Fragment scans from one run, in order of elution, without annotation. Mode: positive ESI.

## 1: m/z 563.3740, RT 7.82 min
vs, > 60 %: m/z 563.375
s, 25–60 %: m/z 561.410
m, 5–25 %: m/z 561.506 561.370 560.390 548.409 522.427 521.368 519.357 515.594 511.715 505.413 504.845 504.332 502.375 464.520 449.332 448.279 448.255 354.175 349.014 348.170 339.098 337.176 336.143 319.140 314.859 309.321 307.284 282.283 261.119 226.952 197.072 158.964 149.126 115.061

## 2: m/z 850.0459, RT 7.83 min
vs, > 60 %: m/z 807.993
s, 25–60 %: m/z 848.227 846.588 809.002 770.634 739.516 675.979 663.441 563.997 552.014 546.365 493.320 454.969 449.864 439.172 430.093 429.096 357.069 355.044 348.976 348.073 341.017 340.914 319.937 313.173 297.940 269.987 265.142 225.960 191.124 188.085 187.124 185.113 182.036 158.966 66.993

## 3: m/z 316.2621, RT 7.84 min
vs, > 60 %: m/z 316.264 300.232
m, 5–25 %: m/z 302.255 301.237 301.232 300.191 299.168 287.212 286.220 284.195 268.961 262.055 260.056 245.164 233.163 232.167 230.153 230.045 215.210 208.088 202.040 200.859 188.112 187.095 175.097 172.079 163.079 161.075 154.066 154.019 143.951 141.024 119.086 117.851 91.054 59.068

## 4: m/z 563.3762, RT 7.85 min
vs, > 60 %: m/z 563.375
s, 25–60 %: m/z 561.394
m, 5–25 %: m/z 561.839 561.797 561.482 560.433 524.468 523.388 523.301 503.339 502.322 502.237 461.253 449.265 372.160 369.205 356.215 347.016 337.966 328.978 320.967 312.712 310.306 307.228 276.160 267.175 235.911 223.208 214.085 210.027 204.995 197.094 171.011 161.137 137.135 119.088

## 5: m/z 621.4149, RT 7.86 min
vs, > 60 %: m/z 621.414
m, 5–25 %: m/z 619.395 619.327 618.496 618.431 618.327 618.288 617.897 590.715 583.082 577.453 567.344 553.347 511.244 505.454 499.364 499.324 487.823 480.318 464.966 456.223 403.294 394.810 344.995 344.969 343.075 317.127 283.236 249.186 233.180 217.194 175.820 135.847 133.080 121.101 95.090

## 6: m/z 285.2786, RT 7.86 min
vs, > 60 %: m/z 185.121
s, 25–60 %: m/z 202.872 195.098 186.125 173.883
m, 5–25 %: m/z 273.112 272.204 268.199 266.193 245.099 241.124 240.235 226.155 225.115 213.145 210.125 210.088 204.870 204.090 198.124 197.824 196.103 193.877 184.109 183.093 179.046 178.158 171.108 169.080 168.085 158.057 148.963 145.102 137.007 123.116 101.940

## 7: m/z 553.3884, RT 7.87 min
vs, > 60 %: m/z 313.176 115.963
s, 25–60 %: m/z 551.622 551.350 550.621 422.139 389.202 314.180 299.065 285.004 270.166 205.144 165.061 135.115 129.987 122.098 117.961 102.101
m, 5–25 %: m/z 553.384 551.433 550.345 494.979 384.782 316.167 298.347 263.201 229.028 227.192 180.145 173.117 151.153 136.118 129.071 124.929 95.084

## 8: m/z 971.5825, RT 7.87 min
vs, > 60 %: m/z 897.506
s, 25–60 %: m/z 971.580 969.661 915.521 899.518 898.515 859.447 858.442
m, 5–25 %: m/z 969.553 954.582 938.575 916.526 914.495 913.504 900.510 898.686 898.592 896.500 895.539 870.511 867.509 860.449 857.451 781.334 559.508 550.336 519.556 503.294 460.240 455.309 410.315 309.130 308.234 267.161 225.046 219.175

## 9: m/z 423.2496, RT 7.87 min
vs, > 60 %: m/z 340.371 199.027 189.009 174.994 173.011 157.014 156.980 131.003 116.973
s, 25–60 %: m/z 402.323 394.240 374.297 328.942 285.129 283.256 283.109 272.225 257.169 200.030 198.999 190.999 187.019 185.140 181.047 178.956 176.957 171.034 167.037 154.994 147.921 142.997 141.022 126.982 102.957 77.960 73.915

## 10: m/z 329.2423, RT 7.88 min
vs, > 60 %: m/z 329.239 327.289 317.184 301.153 286.155 282.135 273.221 269.143 251.093 241.176 240.269 235.889 229.891 213.116 196.064 194.074 185.121 176.044 173.107 170.096 156.076 135.119 133.029 92.934
s, 25–60 %: m/z 314.178 284.846 281.123 280.176 247.179 242.867 225.123 222.064 205.055 201.025 198.191 179.070

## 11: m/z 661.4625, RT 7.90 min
vs, > 60 %: m/z 661.459 495.260
s, 25–60 %: m/z 551.338 496.255 439.214 384.138 383.140
m, 5–25 %: m/z 659.387 659.351 658.503 658.396 644.189 616.878 604.782 552.285 548.218 496.282 496.266 489.429 469.091 440.211 439.173 438.238 403.270 394.398 328.079 282.159 256.190 253.176 251.134 225.076 207.055 161.127 131.959 122.100 67.057

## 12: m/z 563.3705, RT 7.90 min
vs, > 60 %: m/z 561.395 560.317 482.191 445.236 253.131 226.958 174.096 168.103 162.093 55.929
s, 25–60 %: m/z 561.471 561.303 561.259 560.517 560.421 560.386 521.373 506.891 504.496 499.395 462.206 448.275 429.326 393.988 353.284 310.334 308.961 282.938 282.246 263.137 247.288 219.214 163.114 160.118 155.066 132.083

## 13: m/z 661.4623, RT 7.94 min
vs, > 60 %: m/z 661.467
s, 25–60 %: m/z 549.345 439.201
m, 5–25 %: m/z 658.749 658.090 616.458 607.386 586.934 562.331 552.330 551.318 497.032 496.305 496.267 495.265 477.318 440.202 437.221 429.285 390.393 390.267 383.139 380.958 365.117 337.169 327.074 320.842 308.115 269.144 266.070 251.056 226.080 179.074 177.087 151.078 117.092

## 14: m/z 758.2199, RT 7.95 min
vs, > 60 %: m/z 359.026 299.062 149.045
s, 25–60 %: m/z 415.024 360.030 357.060 355.072 344.981 341.018 301.059 285.014 281.050 225.043 221.082 207.034 147.066
m, 5–25 %: m/z 756.530 549.454 505.342 457.397 430.090 429.137 416.026 357.081 324.992 300.063 282.052 270.979 226.043 225.021 209.014 199.977 188.093 183.959 182.023 146.089

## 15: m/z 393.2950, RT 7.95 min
vs, > 60 %: m/z 149.024
s, 25–60 %: m/z 393.298 174.014
m, 5–25 %: m/z 391.306 378.325 347.243 326.176 312.315 296.170 294.210 294.176 286.141 282.176 281.164 249.129 240.192 235.092 228.102 226.958 217.054 212.106 185.897 167.034 153.097 151.114 151.087 151.029 150.026 148.961 133.848 132.981 123.039 121.101 116.052 111.843 106.066

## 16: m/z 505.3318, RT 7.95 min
vs, > 60 %: m/z 505.334
m, 5–25 %: m/z 503.431 503.379 503.350 467.390 453.248 449.244 433.891 411.914 405.207 394.296 391.275 371.174 361.199 346.786 301.292 299.150 297.126 291.890 289.085 279.977 277.133 264.191 252.863 243.842 224.133 218.081 217.110 206.166 184.889 167.080 156.978 110.103 105.070 103.024

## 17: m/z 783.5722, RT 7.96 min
vs, > 60 %: m/z 393.298
s, 25–60 %: m/z 413.266
m, 5–25 %: m/z 414.268 394.299 301.137
w, ≤ 5 %: m/z 302.143 281.177 189.016 171.004

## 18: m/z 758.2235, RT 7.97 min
vs, > 60 %: m/z 393.297
s, 25–60 %: m/z 299.058
m, 5–25 %: m/z 756.526 575.365 564.078 469.285 430.085 416.036 415.043 394.307 381.117 359.028 356.067 355.067 344.982 342.012 341.016 327.972 326.967 315.110 312.315 302.054 301.066 300.061 282.048 281.057 239.097 228.938 225.044 223.083 221.082 217.068 207.032 149.048 147.065 135.988

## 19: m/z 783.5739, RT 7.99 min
vs, > 60 %: m/z 413.266 393.297
s, 25–60 %: m/z 414.268 394.303
m, 5–25 %: m/z 415.266 395.294 302.147 301.142 122.096
w, ≤ 5 %: m/z 781.505 766.986 608.316 607.391 565.369 554.888 496.832 466.792 421.305 411.315 396.323 392.839 342.397 315.997 310.222 283.850 272.254 253.147 189.015 177.031 172.113 171.008 169.054 162.910 131.069 129.984 47.040

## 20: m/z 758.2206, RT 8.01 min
vs, > 60 %: m/z 299.060 282.053 281.051 147.067
s, 25–60 %: m/z 756.522 607.398 416.040 415.090 415.035 391.285 359.024 355.063 346.981 344.976 341.015 326.960 300.059 241.092 225.035 207.030 149.044
m, 5–25 %: m/z 756.450 699.490 503.097 401.996 357.065 340.661 307.762 282.015 267.031 240.102 226.043 167.055 151.043 148.003 107.966

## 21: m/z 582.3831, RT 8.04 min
vs, > 60 %: m/z 122.097
s, 25–60 %: m/z 124.088
m, 5–25 %: m/z 481.276 347.173 125.091 123.095 107.072
w, ≤ 5 %: m/z 582.386 510.243 482.288 393.182 291.118 278.002 276.004 220.173 161.028 124.897 124.040 121.908 120.887 111.091 84.959 72.989 54.000 47.914

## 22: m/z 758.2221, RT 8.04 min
vs, > 60 %: m/z 415.026 299.057 281.051 221.083
s, 25–60 %: m/z 756.548 756.481 755.492 729.499 708.785 482.284 481.288 474.291 467.303 462.942 429.123 360.028 359.023 356.069 320.271 302.201 301.140 300.178 299.209 298.324 296.159 281.166 225.046 215.143 173.062 153.163 149.075 149.044 147.065 99.076
m, 5–25 %: m/z 216.927 94.902

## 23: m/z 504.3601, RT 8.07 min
vs, > 60 %: m/z 348.180 347.176
s, 25–60 %: m/z 502.406 501.333 483.306 465.314 337.121 292.123 291.112 285.125 265.074 246.016 235.051 205.041 161.099
m, 5–25 %: m/z 502.325 502.290 494.736 484.418 474.907 467.321 447.212 443.273 404.112 389.367 321.128 275.215 261.905 246.047 221.036 217.186 157.112 153.060 147.118 137.128 95.051

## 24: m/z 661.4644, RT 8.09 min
vs, > 60 %: m/z 661.464
s, 25–60 %: m/z 601.439 489.314 225.077 207.067
m, 5–25 %: m/z 659.493 658.512 658.476 603.453 602.450 581.386 551.332 550.886 549.340 549.187 547.385 527.233 497.307 496.265 490.314 440.216 436.311 383.143 377.194 322.146 265.067 226.082 208.075 197.088 190.058 189.051 180.077 179.070 161.062 133.065 75.959

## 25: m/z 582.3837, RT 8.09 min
vs, > 60 %: m/z 124.089 122.098
m, 5–25 %: m/z 580.372 580.329 568.117 539.441 529.369 432.205 410.141 347.170 321.184 294.186 291.113 282.284 275.178 274.116 235.054 225.162 219.174 219.064 203.146 189.048 173.096 158.097 149.900 129.065 123.095 122.060 117.096 107.073 94.979

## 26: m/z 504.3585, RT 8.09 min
vs, > 60 %: m/z 502.375 484.348 453.090 377.180 265.063 184.882 175.158
s, 25–60 %: m/z 502.272 501.433 501.372 501.332 501.291 469.375 465.369 456.796 433.252 365.219 357.806 347.179 329.263 321.124 318.132 310.120 291.116 269.976 265.275 252.878 242.994 235.056 232.973 216.157 169.108 158.089 155.014 114.068 93.890

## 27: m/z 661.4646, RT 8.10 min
vs, > 60 %: m/z 661.462 225.077
s, 25–60 %: m/z 601.443 549.344 489.313 377.190 207.065
m, 5–25 %: m/z 659.506 659.457 658.492 602.449 550.334 517.317 495.275 490.327 439.208 439.176 391.101 388.841 383.132 327.077 305.173 227.083 226.949 226.077 197.088 189.057 184.891 179.067 163.085 163.052 161.058 151.079 144.917 134.068 133.066

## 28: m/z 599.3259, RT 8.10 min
vs, > 60 %: m/z 599.322
m, 5–25 %: m/z 597.681 597.499 528.801 514.397 512.422 442.221 343.344 311.297 309.157 219.120 196.949
w, ≤ 5 %: m/z 597.528 596.506 596.373 590.767 583.384 580.561 509.327 483.314 446.762 444.119 419.236 358.043 338.310 284.823 226.946 220.202 205.009 186.043 185.896 183.101 147.120 139.146 108.082 95.086

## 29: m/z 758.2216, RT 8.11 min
vs, > 60 %: m/z 415.034 355.065 299.057 281.048 149.046
s, 25–60 %: m/z 720.950 719.946 687.931 504.094 462.964 446.257 419.000 416.039 364.026 359.043 359.021 349.407 341.057 341.018 326.971 283.054 273.062 265.970 265.020 239.092 225.036 222.837 221.084 210.974 207.033 151.040 147.065 129.993 125.089 118.993 94.064

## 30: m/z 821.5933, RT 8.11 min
vs, > 60 %: m/z 821.597
m, 5–25 %: m/z 819.611 818.779 818.626 818.478 818.227 787.041 783.522 685.469 668.911 649.651 588.563 583.326 481.277 473.285 458.461 446.850 429.255 391.120 388.287 383.775 364.166 317.797 316.153 288.198 260.056 252.884 251.090 242.185 226.956 184.881 175.137 161.109 158.089 102.064 99.074

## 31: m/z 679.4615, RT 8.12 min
vs, > 60 %: m/z 679.464 677.438
s, 25–60 %: m/z 677.369 626.400 302.145 288.009 226.957 186.885
m, 5–25 %: m/z 677.490 676.769 653.344 648.535 608.388 607.398 593.984 559.280 555.469 551.332 534.464 503.093 463.298 457.485 440.211 439.192 399.132 383.132 327.089 311.288 307.123 270.860 262.917 249.182 171.135 134.999 124.036 107.081

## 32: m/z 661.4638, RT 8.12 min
vs, > 60 %: m/z 661.464
s, 25–60 %: m/z 601.440 549.339 225.076 207.067 161.059
m, 5–25 %: m/z 659.502 658.497 630.406 621.483 615.425 602.450 575.288 551.332 495.261 490.324 489.317 485.307 439.208 383.144 377.189 243.083 226.079 189.058 181.084 180.073 179.072 175.815 153.952 151.075 150.808 133.067 121.064 115.074 105.071 104.097

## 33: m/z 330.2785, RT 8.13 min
vs, > 60 %: m/z 330.277
s, 25–60 %: m/z 315.254 314.246
m, 5–25 %: m/z 300.230 272.175 244.174 210.012 203.133 189.152 174.092 131.057
w, ≤ 5 %: m/z 325.952 317.903 316.250 314.329 305.196 301.225 297.204 290.297 274.225 255.865 241.266 231.154 229.860 189.115 188.145 188.101 184.783 165.163 157.100 152.956 134.098 132.088 128.063 98.906 73.090

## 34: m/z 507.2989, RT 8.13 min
vs, > 60 %: m/z 505.333
m, 5–25 %: m/z 504.961 504.451 504.406 501.871 487.330 468.302 431.216 420.798 417.884 409.843 400.979 395.236 391.144 374.116 371.165 353.242 353.171 306.088 280.969 278.101 264.873 244.850 242.197 234.159 231.208 229.155 227.201 215.084 193.116 192.878 164.099

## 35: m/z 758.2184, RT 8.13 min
vs, > 60 %: m/z 359.029 299.064 281.052 225.046 149.044 147.066
s, 25–60 %: m/z 755.574 505.116 473.991 415.032 402.016 360.034 356.075 355.066 345.960 343.017 342.008 341.018 301.059 300.056 295.964 291.713 285.010 282.063 263.075 246.153 240.098 239.094 226.047 221.083 198.154 184.889 168.054 150.043 127.835 71.102

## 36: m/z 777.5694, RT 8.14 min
vs, > 60 %: m/z 777.569
m, 5–25 %: m/z 775.588 751.487 709.469 693.987 670.987 666.617 665.472 635.429 612.564 601.341 586.503 564.351 474.316 453.281 449.817 420.149 417.258 409.255 371.403 355.070 351.848 320.873 309.027 301.136 300.173 285.014 273.171 262.827 227.210 173.117 162.908 122.102 115.072 107.962 103.040

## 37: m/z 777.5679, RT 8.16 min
vs, > 60 %: m/z 777.565
m, 5–25 %: m/z 774.545 773.542 707.254 693.991 679.438 621.437 605.398 604.409 535.256 449.935 443.348 438.296 436.294 410.766 403.190 400.270 397.908 361.036 360.299 298.073 291.228 285.014 267.109 256.123 255.232 251.143 233.185 226.958 224.055 209.088 201.104 168.056 149.046 117.094 78.055

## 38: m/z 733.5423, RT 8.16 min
vs, > 60 %: m/z 733.538
m, 5–25 %: m/z 730.974 729.973 713.610 667.455 662.474 642.426 631.686 627.232 603.382 602.346 583.418 566.703 495.382 420.802 394.304 383.171 379.253 362.933 273.194 245.850 209.102 186.124 161.091 145.102
w, ≤ 5 %: m/z 731.850 702.425 687.451 614.467 613.501 498.266 489.305 430.229 395.363 219.167 160.075

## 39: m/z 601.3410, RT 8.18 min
vs, > 60 %: m/z 601.341 599.318
s, 25–60 %: m/z 599.549 599.516 599.384 599.363 598.515 563.411 550.331 516.322 480.317 458.316 349.273 311.302 265.956 263.088 244.753 243.211 217.179 205.189 197.978 187.136 149.126 117.089 98.981
m, 5–25 %: m/z 559.313 534.961 517.390 416.194 407.349 318.194 312.300 283.259 269.009 208.090 121.090

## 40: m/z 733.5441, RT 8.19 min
vs, > 60 %: m/z 733.540
m, 5–25 %: m/z 731.471 730.503 730.462 729.956 726.008 701.966 673.335 671.462 649.042 644.113 613.895 549.822 508.442 455.219 451.207 413.283 397.289 396.322 371.238 354.834 352.207 339.332 321.226 318.099 297.242 283.260 279.144 272.182 221.190 175.957 175.140 173.117 157.122 107.964 107.083

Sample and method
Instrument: maXis
Preparation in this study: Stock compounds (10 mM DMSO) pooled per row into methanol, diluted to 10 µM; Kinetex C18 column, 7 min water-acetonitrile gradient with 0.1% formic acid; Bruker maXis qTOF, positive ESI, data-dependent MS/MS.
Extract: methanol
Dose: 10 µM
Run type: standard
Dataset: NIH Pharmacologically Active Library
MassIVE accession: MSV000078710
